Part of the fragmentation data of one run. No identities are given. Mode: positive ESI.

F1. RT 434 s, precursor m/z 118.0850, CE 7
strong (>30%): 118.084
weak (<5%): 101.054 102.055 104.055

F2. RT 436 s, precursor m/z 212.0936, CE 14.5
strong (>30%): 176.071 212.093
medium (5-30%): 107.013 121.031 122.032 123.009 124.085 125.094 126.101 127.104 128.068 140.136 142.098 151.082 158.060 162.088 167.127 177.071

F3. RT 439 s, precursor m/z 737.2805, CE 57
strong (>30%): 261.086
weak (<5%): 127.082 143.079 143.118 157.131 169.093 184.069 261.041 266.107

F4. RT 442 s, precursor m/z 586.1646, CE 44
strong (>30%): 136.060
medium (5-30%): 239.102
weak (<5%): 113.104 127.085 131.117 139.087 143.082 155.080 169.097 214.117 232.150

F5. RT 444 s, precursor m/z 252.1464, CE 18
strong (>30%): 104.105
medium (5-30%): 105.109 114.126 132.101 223.974
weak (<5%): 111.090 115.085 115.131 116.068 116.107 121.030 127.085 141.098 149.056 155.080 175.036 218.081 234.091

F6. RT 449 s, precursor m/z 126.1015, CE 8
strong (>30%): 126.101
weak (<5%): 110.064

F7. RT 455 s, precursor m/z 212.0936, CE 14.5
strong (>30%): 176.072 212.093
medium (5-30%): 119.015 121.029 121.041 123.008 125.094 134.023 143.078 147.045 177.074 195.157
weak (<5%): 103.018 104.999 116.999 140.119 142.097 163.988

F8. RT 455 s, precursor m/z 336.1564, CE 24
strong (>30%): 265.119 336.155
medium (5-30%): 100.073 115.086 121.030 135.010 138.100 202.087 229.098 238.106 321.144
weak (<5%): 125.106 130.130 141.102 155.115 219.013 266.099 266.122

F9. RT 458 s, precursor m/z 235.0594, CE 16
strong (>30%): 235.059
medium (5-30%): 125.070 179.086
weak (<5%): 142.999 144.030 160.131 166.952 207.116 217.051 220.069

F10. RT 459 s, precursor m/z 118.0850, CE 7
strong (>30%): 118.085
weak (<5%): 100.054 102.036

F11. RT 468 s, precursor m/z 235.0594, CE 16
strong (>30%): 235.059
medium (5-30%): 199.043 216.084
weak (<5%): 108.052 120.083 144.046 170.079 174.989

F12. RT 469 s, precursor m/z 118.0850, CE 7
strong (>30%): 118.085
weak (<5%): 101.035 102.057

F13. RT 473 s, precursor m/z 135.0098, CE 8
strong (>30%): 135.010
medium (5-30%): 107.013 109.073 119.037 120.052
weak (<5%): 104.998 105.996 108.045 109.050 119.015

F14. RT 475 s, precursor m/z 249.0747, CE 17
strong (>30%): 223.976 249.076
medium (5-30%): 104.068 104.105 111.087 118.084 120.044 126.078 134.980 147.042 161.124 176.115 183.129 196.963 233.090
weak (<5%): 101.003 117.071 233.070

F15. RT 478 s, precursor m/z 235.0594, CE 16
strong (>30%): 235.059
medium (5-30%): 113.046 218.054
weak (<5%): 101.004 138.951 139.121 148.061 166.076 166.940 180.098 193.133 195.159 216.084 218.069

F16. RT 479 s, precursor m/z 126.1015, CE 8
strong (>30%): 126.101
weak (<5%): 110.093

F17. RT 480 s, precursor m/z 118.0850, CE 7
strong (>30%): 118.085
weak (<5%): 100.019 104.058

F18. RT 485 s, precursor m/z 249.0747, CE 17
strong (>30%): 223.973 249.075
medium (5-30%): 107.089 151.107 175.037 196.965 214.974 231.069 232.075
weak (<5%): 113.105 115.003 124.087 133.046 136.112 158.955 164.045 180.983 233.095

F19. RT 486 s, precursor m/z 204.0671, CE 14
strong (>30%): 103.020 131.015 159.045 204.067
medium (5-30%): 130.027 132.994 133.025 141.035 143.003 147.046 150.026 152.071 156.051 156.075 158.061 160.049 176.069 186.055

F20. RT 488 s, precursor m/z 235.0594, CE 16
strong (>30%): 235.058
medium (5-30%): 136.006 217.047
weak (<5%): 103.041 199.034 231.021

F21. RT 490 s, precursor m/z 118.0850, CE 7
strong (>30%): 118.084
weak (<5%): 103.051

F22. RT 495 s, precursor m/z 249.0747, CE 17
strong (>30%): 223.975 231.064 249.074
medium (5-30%): 113.114 144.113 154.132 196.962 230.111 232.075
weak (<5%): 113.082 114.113 136.112 170.081 171.029 189.040 202.066 204.080 207.030

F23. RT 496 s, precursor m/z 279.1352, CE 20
strong (>30%): 279.135
medium (5-30%): 202.089 261.126
weak (<5%): 109.037 121.030 125.106 135.010 142.156 143.116 149.021 159.109 178.048 179.141 181.959 182.957 203.092 238.108 263.142

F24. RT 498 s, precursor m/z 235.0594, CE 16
strong (>30%): 235.059
medium (5-30%): 144.055 217.047
weak (<5%): 102.053 159.047 177.050 202.081 218.131 219.079

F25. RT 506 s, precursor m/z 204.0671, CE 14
strong (>30%): 103.020 131.014 159.045 204.067
medium (5-30%): 101.001 102.053 104.020 119.016 129.035 132.016 133.010 141.035 148.043 160.047 176.070 177.082 185.139 187.045

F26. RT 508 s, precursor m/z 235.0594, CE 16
strong (>30%): 235.058
weak (<5%): 145.001

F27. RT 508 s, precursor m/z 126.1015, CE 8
strong (>30%): 126.102
weak (<5%): 110.031 112.074

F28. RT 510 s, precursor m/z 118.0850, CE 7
strong (>30%): 118.085
medium (5-30%): 104.061
weak (<5%): 100.075

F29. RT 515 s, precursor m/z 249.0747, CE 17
strong (>30%): 223.975 249.074
medium (5-30%): 134.032 136.007 136.067 164.079 189.111 189.126 196.960 207.042 208.992 213.069 231.060 233.090 242.195
weak (<5%): 159.043 177.060 177.231

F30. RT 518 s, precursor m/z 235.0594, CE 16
strong (>30%): 235.060
weak (<5%): 116.995 207.157 216.924 217.054 218.054

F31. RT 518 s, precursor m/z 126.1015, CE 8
strong (>30%): 126.102
weak (<5%): 111.053 111.090 124.084

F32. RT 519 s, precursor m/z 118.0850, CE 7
strong (>30%): 118.085
weak (<5%): 103.019

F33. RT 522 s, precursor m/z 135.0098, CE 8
strong (>30%): 135.010
medium (5-30%): 104.998 119.013 119.035
weak (<5%): 105.992 107.013 108.017 116.022 116.048 118.076 120.037 133.053

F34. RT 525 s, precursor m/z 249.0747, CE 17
strong (>30%): 223.974 249.074
medium (5-30%): 103.022 107.060 108.996 111.053 130.042 135.094 137.068 166.961 177.115 189.069 196.965 220.102 233.069 233.090
weak (<5%): 175.031 232.113

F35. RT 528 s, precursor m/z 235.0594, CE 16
strong (>30%): 235.059
weak (<5%): 119.084 147.053 192.113 217.051

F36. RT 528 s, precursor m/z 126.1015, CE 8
strong (>30%): 126.101
weak (<5%): 108.076 109.076 112.097

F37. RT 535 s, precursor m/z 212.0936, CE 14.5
strong (>30%): 176.071 212.093
medium (5-30%): 103.020 121.030 123.009 125.091 135.009 147.045 177.073
weak (<5%): 108.010 108.993 127.108 129.099 131.049 142.093 154.058 155.021 167.101

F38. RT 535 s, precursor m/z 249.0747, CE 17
strong (>30%): 223.974 249.074
medium (5-30%): 100.073 104.998 113.003 116.996 118.083 134.032 196.965 231.059
weak (<5%): 137.016 153.065 158.981 165.064 175.035 177.067 211.187 233.090

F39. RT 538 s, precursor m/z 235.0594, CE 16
strong (>30%): 235.059
weak (<5%): 102.054 160.983

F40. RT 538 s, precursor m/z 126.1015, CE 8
strong (>30%): 126.101
weak (<5%): 109.038

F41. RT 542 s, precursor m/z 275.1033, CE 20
strong (>30%): 103.020 159.046 204.067 257.090 275.103
medium (5-30%): 101.005 106.085 129.036 131.014 135.010 139.121 148.040 160.045 176.073 186.059 229.098 250.180 256.173

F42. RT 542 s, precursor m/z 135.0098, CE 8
strong (>30%): 135.009
medium (5-30%): 104.998 106.977 107.014 119.014 119.034
weak (<5%): 107.992 108.015 110.080 116.995 119.057 120.066

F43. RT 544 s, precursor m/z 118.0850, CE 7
strong (>30%): 118.084
weak (<5%): 101.004 101.056 105.062 106.053

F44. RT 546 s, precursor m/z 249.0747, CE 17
strong (>30%): 223.975 249.074
medium (5-30%): 106.083 111.052 111.091 123.051 147.093 177.064 196.964 202.131 230.083 231.062 233.091
weak (<5%): 136.007 158.978 170.099 189.102 232.075

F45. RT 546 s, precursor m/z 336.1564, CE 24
strong (>30%): 265.119 336.155
medium (5-30%): 135.009 202.088 247.109 318.145 321.143
weak (<5%): 107.081 108.993 109.073 127.085 159.044 198.973 219.013 238.107 261.058 266.114 291.130

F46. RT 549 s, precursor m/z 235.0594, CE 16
strong (>30%): 235.059
medium (5-30%): 104.019 131.013 137.973 138.951 217.047
weak (<5%): 105.030 122.078 220.015

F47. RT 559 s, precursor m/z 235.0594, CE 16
strong (>30%): 235.059
medium (5-30%): 217.047
weak (<5%): 134.117 138.951 142.105 219.012

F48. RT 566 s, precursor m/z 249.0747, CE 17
strong (>30%): 223.975 249.074
medium (5-30%): 101.070 113.066 196.965 231.060
weak (<5%): 109.073 125.059 136.060 147.080 160.040 185.106 192.038 202.101 230.095 231.148 233.097 247.108

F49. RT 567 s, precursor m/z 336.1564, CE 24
strong (>30%): 265.119 336.156
medium (5-30%): 100.076 121.030 126.076 135.009 138.947 219.012 229.098 266.114 321.145
weak (<5%): 113.103 125.120 127.119 138.101 157.090 202.086 238.112

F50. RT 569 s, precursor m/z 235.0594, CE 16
strong (>30%): 235.059
weak (<5%): 106.041 118.990 121.039 126.101 178.983 190.085

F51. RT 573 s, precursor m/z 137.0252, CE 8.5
strong (>30%): 137.025
medium (5-30%): 119.016 119.032 120.015 121.038
weak (<5%): 105.001 105.997 108.016 110.031 120.037 123.079 126.098

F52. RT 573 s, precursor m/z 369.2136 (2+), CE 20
strong (>30%): 157.096 158.041 238.109 266.103 281.150 331.148 332.159 350.171 369.213
medium (5-30%): 100.075 114.101 115.085 135.009 158.127 265.120 351.205 352.204 367.135

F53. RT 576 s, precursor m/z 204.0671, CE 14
strong (>30%): 103.020 131.014 159.046 204.068
medium (5-30%): 105.996 113.003 115.017 120.009 129.063 130.030 141.036 144.042 147.046 148.043 149.025 160.048 161.039 175.188

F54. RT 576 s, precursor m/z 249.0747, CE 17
strong (>30%): 223.974 249.074
medium (5-30%): 107.060 156.111 192.048 196.965 204.998 214.974 222.095 233.095
weak (<5%): 112.042 135.006 136.007 138.098 161.125 184.178 208.077 231.063

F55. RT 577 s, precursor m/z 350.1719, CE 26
strong (>30%): 136.060 137.063 265.119 350.172
medium (5-30%): 121.030 135.010 141.099 266.104 279.135 316.165
weak (<5%): 100.073 112.073 115.082 120.045 138.045 178.071 202.090 229.097

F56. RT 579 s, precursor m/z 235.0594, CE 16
strong (>30%): 235.058
weak (<5%): 132.068 135.006 173.002 206.091 217.047

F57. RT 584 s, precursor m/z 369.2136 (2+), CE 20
strong (>30%): 115.085 157.095 158.044 158.127 238.109 266.102 281.150 331.146 332.160 350.171 351.202 369.214
medium (5-30%): 120.965 143.081 202.086 280.119 322.177 367.230

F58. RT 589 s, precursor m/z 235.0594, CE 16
strong (>30%): 235.059
medium (5-30%): 163.110 217.047 218.136
weak (<5%): 118.030 121.030 131.013 163.136 164.965 181.048 218.054

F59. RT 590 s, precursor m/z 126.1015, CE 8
strong (>30%): 126.101
weak (<5%): 125.022 125.071 125.091 126.066 126.125

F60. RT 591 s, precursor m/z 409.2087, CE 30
strong (>30%): 143.080 155.080
medium (5-30%): 113.107 118.083 121.031 127.085 128.069 135.010 156.083 198.121 202.089 238.108 265.118 266.103 267.105 321.143 407.195 409.204

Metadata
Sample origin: Homo sapiens
Acquired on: Agilent 6550 QTOF
Material: follicular fluid
Method: HILIC positive mode
Sample: sample source: Follicular fluid; fertility status: Control
Study: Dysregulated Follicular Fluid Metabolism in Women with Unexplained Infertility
